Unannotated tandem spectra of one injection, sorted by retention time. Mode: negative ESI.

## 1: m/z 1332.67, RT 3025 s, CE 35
strong (>30%): 1290.63 1289.61
medium (5-30%): 1271.73
weak (<5%): 1272.71

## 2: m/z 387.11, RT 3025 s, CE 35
strong (>30%): 341.19
medium (5-30%): 369.15

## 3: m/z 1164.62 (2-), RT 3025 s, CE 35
strong (>30%): 1142.80 1120.82

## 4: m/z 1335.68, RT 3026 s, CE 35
strong (>30%): 1291.68 1290.63
medium (5-30%): 1289.50
weak (<5%): 1316.65 1273.76 1272.52

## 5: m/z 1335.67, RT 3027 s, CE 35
strong (>30%): 1291.76 1290.64
weak (<5%): 1316.65 1272.64 1013.55

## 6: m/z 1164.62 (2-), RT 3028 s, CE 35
strong (>30%): 1142.84 1120.76
weak (<5%): 1872.49

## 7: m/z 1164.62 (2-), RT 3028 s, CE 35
strong (>30%): 1142.97
medium (5-30%): 1997.60 1985.95 1143.74 1121.67 1121.00

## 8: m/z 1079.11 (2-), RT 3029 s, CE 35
strong (>30%): 916.46 907.15 876.48 820.71
medium (5-30%): 1720.08 1718.80 1675.53 1625.90 1624.81 1623.86 1513.60 1430.82 1418.16 1417.43 1297.97 1186.81 1125.92 1026.78 1012.17 972.79 971.56 965.85 957.60 907.78 859.20 837.71 821.36 811.75 794.30 785.57 766.15 756.84 756.14 741.81 740.25 683.54

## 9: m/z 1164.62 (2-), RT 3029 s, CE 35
strong (>30%): 1142.59 1120.54
weak (<5%): 1018.62

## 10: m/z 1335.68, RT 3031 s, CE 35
strong (>30%): 1291.63 1290.58
weak (<5%): 1272.75

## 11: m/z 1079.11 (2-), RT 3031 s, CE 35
strong (>30%): 1624.90 1623.92 916.23 907.18 820.85 811.69 785.45
medium (5-30%): 1720.71 1719.49 1718.47 1643.97 1625.56 1512.80 1475.80 1418.94 1417.99 1225.83 1224.53 1201.83 1147.03 1125.48 1032.12 966.72 966.03 918.74 917.08 908.19 882.42 876.33 859.68 850.77 794.73 786.33 740.51 683.67 439.43

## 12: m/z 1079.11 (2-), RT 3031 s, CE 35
strong (>30%): 966.61 916.23 907.45 811.78
medium (5-30%): 1719.76 1718.75 1675.07 1624.73 1623.91 1623.17 1589.70 1524.90 1513.97 1513.05 1475.84 1474.47 1431.01 1418.77 1417.75 1317.68 1125.59 1057.42 1043.92 1031.24 1011.70 957.38 876.20 858.87 821.13 812.43 794.26 740.58 683.43 649.12 439.43 380.35

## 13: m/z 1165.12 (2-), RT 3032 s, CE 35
strong (>30%): 1143.18 1142.52 1120.87
weak (<5%): 1133.97 1088.70 825.57

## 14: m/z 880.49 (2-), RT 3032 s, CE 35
strong (>30%): 858.56

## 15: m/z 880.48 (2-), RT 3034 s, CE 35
strong (>30%): 858.75

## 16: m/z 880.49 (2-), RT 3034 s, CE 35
strong (>30%): 858.53

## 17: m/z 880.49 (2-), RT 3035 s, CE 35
strong (>30%): 858.83
medium (5-30%): 859.60

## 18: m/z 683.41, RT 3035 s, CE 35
strong (>30%): 439.45 357.33
medium (5-30%): 665.25 569.43 339.31 243.23
weak (<5%): 595.11 566.51 470.33 440.50 395.55 373.48 350.24 342.19 340.43 215.24

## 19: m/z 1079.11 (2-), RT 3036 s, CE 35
strong (>30%): 1997.44 1625.00 1623.98 916.31 907.23 820.72 785.27
medium (5-30%): 1718.87 1642.03 1513.16 1475.04 1418.70 1417.39 1225.98 1034.66 1031.54 1022.64 1011.54 972.59 966.63 964.07 958.08 950.87 924.76 911.06 875.80 868.09 811.24 794.78 794.11 756.71 740.61 683.85 657.57 590.62 414.91

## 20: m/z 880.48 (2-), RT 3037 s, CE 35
strong (>30%): 858.73

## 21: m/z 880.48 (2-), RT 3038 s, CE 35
strong (>30%): 858.51

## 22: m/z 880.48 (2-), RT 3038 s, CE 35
strong (>30%): 858.84

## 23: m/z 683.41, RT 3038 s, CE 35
strong (>30%): 439.40 357.27
medium (5-30%): 566.52 395.36 339.31 243.02
weak (<5%): 647.06 643.37 576.80 569.53 470.01 244.24

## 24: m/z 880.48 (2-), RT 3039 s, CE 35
strong (>30%): 859.72 859.04

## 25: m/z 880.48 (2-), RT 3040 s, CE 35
strong (>30%): 858.71

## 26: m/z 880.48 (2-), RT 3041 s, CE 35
strong (>30%): 858.85

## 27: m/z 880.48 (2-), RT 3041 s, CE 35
strong (>30%): 859.40

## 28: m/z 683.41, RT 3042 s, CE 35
strong (>30%): 439.44 357.27
medium (5-30%): 566.40 339.34 243.23
weak (<5%): 623.77 593.77 531.48 470.33

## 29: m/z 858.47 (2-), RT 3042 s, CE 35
strong (>30%): 836.69
weak (<5%): 837.68 744.26 715.57

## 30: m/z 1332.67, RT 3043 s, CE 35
strong (>30%): 1288.58
medium (5-30%): 1270.57
weak (<5%): 967.53

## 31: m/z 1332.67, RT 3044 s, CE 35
strong (>30%): 1289.72 1288.64
medium (5-30%): 1270.65
weak (<5%): 1271.75 967.50

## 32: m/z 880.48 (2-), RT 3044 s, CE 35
strong (>30%): 859.35

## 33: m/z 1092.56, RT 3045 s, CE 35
strong (>30%): 1002.61 930.53
medium (5-30%): 1074.45
weak (<5%): 1032.78 1014.53 972.51 799.69

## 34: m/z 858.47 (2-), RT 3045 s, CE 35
strong (>30%): 836.71
medium (5-30%): 837.61
weak (<5%): 827.81 744.06

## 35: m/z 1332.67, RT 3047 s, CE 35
strong (>30%): 1288.63
weak (<5%): 1270.58 967.49

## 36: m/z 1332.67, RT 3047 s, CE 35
strong (>30%): 1289.64 1288.65
medium (5-30%): 1270.66
weak (<5%): 1271.59 967.54

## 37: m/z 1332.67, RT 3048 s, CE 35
strong (>30%): 1290.65 1289.63
medium (5-30%): 1271.62
weak (<5%): 1272.64

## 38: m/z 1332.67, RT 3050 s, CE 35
strong (>30%): 1288.63
weak (<5%): 1270.68 967.59

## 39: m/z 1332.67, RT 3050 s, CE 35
strong (>30%): 1289.62 1288.65
medium (5-30%): 1270.57
weak (<5%): 1271.69 967.47

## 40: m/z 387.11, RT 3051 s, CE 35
strong (>30%): 341.17
medium (5-30%): 369.34
weak (<5%): 368.49 351.14 345.10 343.21 161.05

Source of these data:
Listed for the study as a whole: food metagenome, blank sample
Instrument: LTQ-FT (Thermo Fisher Scientific)
This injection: food: Lactic acid bacteria beverages; organism: food metagenome
Title: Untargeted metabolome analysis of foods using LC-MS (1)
